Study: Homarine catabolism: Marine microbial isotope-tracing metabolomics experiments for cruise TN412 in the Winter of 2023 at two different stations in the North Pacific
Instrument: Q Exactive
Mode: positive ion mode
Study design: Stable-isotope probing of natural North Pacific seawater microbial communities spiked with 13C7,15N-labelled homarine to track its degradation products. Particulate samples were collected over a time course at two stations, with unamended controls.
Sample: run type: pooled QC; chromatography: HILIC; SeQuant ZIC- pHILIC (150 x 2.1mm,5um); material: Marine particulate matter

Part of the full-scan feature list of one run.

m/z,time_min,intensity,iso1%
143.048,11.35,9.6e4,-
138.939,11.35,4.1e4,-
198.862,11.35,3.6e4,-
183.161,11.35,3.4e4,-
272.970,11.37,1.7e5,-
241.155,11.37,5.6e4,-
222.877,11.37,4.9e4,-
241.004,11.37,3.3e4,-
160.097,11.37,3.2e4,-
112.175,11.37,3.2e4,-
96.089,11.39,2.3e5,-
126.066,11.39,7.9e4,-
101.108,11.39,6.1e4,-
155.093,11.39,5.0e4,-
142.061,11.39,4.8e4,-
112.051,11.39,4.7e4,-
139.973,11.39,3.9e4,-
112.087,11.40,2.6e5,-
138.066,11.40,6.0e4,-
76.076,11.40,5.4e4,-
202.108,11.40,4.6e4,-
131.118,11.40,4.6e4,-
195.088,11.40,3.4e4,-
96.958,11.42,8.1e4,-
220.888,11.42,3.7e4,-
259.148,11.42,3.5e4,-
126.022,11.43,1.6e5,-
204.910,11.43,1.0e5,-
161.063,11.43,5.9e4,-
284.927,11.43,4.7e4,-
206.908,11.43,4.7e4,-
130.159,11.43,4.0e4,-
262.901,11.43,3.9e4,-
382.130,11.43,3.8e4,-
153.091,11.43,3.6e4,-
118.035,11.43,3.1e4,-
94.546,11.45,6.0e4,-
221.922,11.45,3.4e4,-
157.097,11.45,3.1e4,-
86.097,11.46,2.2e5,-
180.073,11.46,7.9e4,-
99.045,11.46,7.0e4,-
92.071,11.46,3.1e4,-
157.074,11.48,4.8e4,-
233.063,11.48,3.9e4,-
203.956,11.48,3.8e4,-
220.118,11.50,1.2e5,-
235.080,11.50,9.9e4,-
246.111,11.50,8.9e4,-
125.108,11.50,3.4e4,-
143.011,11.50,3.1e4,-
181.078,11.51,4.6e4,-
175.071,11.51,3.3e4,-
137.082,11.53,9.4e4,-
216.123,11.53,5.4e4,-
274.274,11.53,3.8e4,-
229.011,11.53,3.5e4,-
165.051,11.53,3.5e4,-
242.115,11.54,2.2e5,-
218.139,11.54,1.5e5,-
247.118,11.54,1.1e5,-
230.079,11.54,8.2e4,-
230.045,11.54,7.0e4,-
348.070,11.54,5.3e4,-
93.045,11.54,4.1e4,-
101.985,11.54,4.0e4,-
165.001,11.54,3.9e4,-
97.040,11.54,3.9e4,-
383.218,11.54,3.2e4,-
151.097,11.54,3.1e4,-
169.986,11.56,2.3e5,-
132.066,11.56,1.8e5,-
227.977,11.56,5.3e4,-
167.048,11.56,4.2e4,-
293.948,11.56,4.0e4,-
178.059,11.56,3.1e4,-
60.065,11.57,2.2e5,-
148.004,11.57,1.5e5,-
340.036,11.57,9.2e4,-
60.058,11.57,9.0e4,-
272.126,11.57,5.9e4,-
144.102,11.57,5.4e4,-
194.078,11.57,4.2e4,-
209.979,11.57,4.0e4,-
189.018,11.57,3.7e4,-
213.094,11.57,3.7e4,-
143.019,11.57,3.3e4,-
234.185,11.57,3.1e4,-
158.154,11.57,3.1e4,-
113.110,11.59,1.3e5,-
91.055,11.59,1.2e5,-
270.148,11.59,5.2e4,-
354.099,11.59,5.0e4,-
163.033,11.59,3.7e4,-
142.086,11.59,3.6e4,-
93.066,11.59,3.5e4,-
130.047,11.61,3.0e5,-
491.180,11.61,5.8e4,-
192.009,11.61,5.6e4,-
162.076,11.61,4.6e4,-
362.084,11.61,4.3e4,-
127.019,11.61,3.8e4,-
261.120,11.62,1.8e5,-
221.019,11.62,1.0e5,-
321.106,11.62,9.5e4,-
225.207,11.62,6.1e4,-
60.058,11.62,5.8e4,-
114.067,11.62,5.2e4,-
205.082,11.62,4.4e4,-
257.037,11.62,4.1e4,-
537.194,11.62,4.1e4,-
198.975,11.62,3.2e4,-
336.088,11.64,2.5e5,-
483.061,11.64,2.1e5,19
259.107,11.64,2.0e5,-
184.074,11.64,1.6e5,-
244.079,11.64,8.7e4,-
125.000,11.64,7.9e4,-
133.074,11.64,7.9e4,-
296.066,11.64,5.7e4,-
240.143,11.64,5.2e4,-
338.051,11.64,4.8e4,-
186.983,11.64,4.2e4,-
131.034,11.64,4.1e4,-
324.077,11.64,3.6e4,-
109.076,11.64,3.4e4,-
184.046,11.64,3.2e4,-
310.045,11.64,3.1e4,-
332.076,11.65,2.1e5,-
236.073,11.65,8.3e4,-
320.072,11.65,6.6e4,-
134.081,11.65,6.0e4,-
174.011,11.65,5.0e4,-
152.029,11.65,3.7e4,-
302.074,11.67,7.8e4,-
353.936,11.67,4.9e4,-
95.061,11.68,1.2e5,-
159.077,11.68,1.2e5,-
137.082,11.68,1.1e5,-
198.124,11.68,7.9e4,-
149.082,11.68,5.6e4,-
179.093,11.68,4.9e4,-
154.098,11.68,4.8e4,-
136.087,11.68,4.6e4,-
112.051,11.68,4.1e4,-
148.043,11.72,1.6e5,-
129.066,11.72,1.2e5,-
60.058,11.72,6.0e4,-
84.064,11.72,3.6e4,-
64.017,11.73,1.1e5,-
269.035,11.73,9.8e4,-
316.189,11.73,5.1e4,-
88.051,11.73,3.2e4,-
220.888,11.73,3.1e4,-
163.076,11.75,4.1e4,-
298.909,11.75,4.0e4,-
161.129,11.75,3.8e4,-
258.917,11.75,3.4e4,-
193.095,11.76,7.6e4,-
294.952,11.76,6.8e4,-
317.193,11.76,5.9e4,-
245.150,11.76,3.9e4,-
340.083,11.76,3.1e4,-
363.140,11.78,7.6e4,-
198.950,11.78,4.6e4,-
112.051,11.78,3.4e4,-
105.045,11.78,3.2e4,-
89.060,11.78,3.2e4,-
195.069,11.79,6.7e4,-
103.087,11.79,5.3e4,-
382.130,11.79,4.5e4,-
163.033,11.79,3.9e4,-
180.052,11.79,3.4e4,-
178.123,11.79,3.2e4,-
120.066,11.81,2.2e5,14
60.058,11.81,6.1e4,-
168.946,11.83,1.3e5,-
112.087,11.83,8.8e4,-
110.027,11.83,4.2e4,-
194.103,11.83,3.9e4,-
131.082,11.83,3.6e4,-
184.108,11.83,3.4e4,-
127.087,11.83,3.3e4,-
213.052,11.87,1.7e5,-
98.985,11.87,1.2e5,-
140.047,11.87,1.1e5,-
235.034,11.87,6.1e4,-
102.055,11.87,5.4e4,-
353.049,11.87,4.1e4,-
140.107,11.87,3.2e4,-
101.071,11.89,1.4e5,-
297.054,11.89,9.3e4,-
150.087,11.89,6.1e4,-
85.042,11.89,4.4e4,-
335.033,11.89,3.9e4,-
295.144,11.89,3.1e4,-
171.077,11.90,8.4e4,-
75.100,11.90,6.9e4,-
152.087,11.90,5.2e4,-
130.933,11.90,3.2e4,-
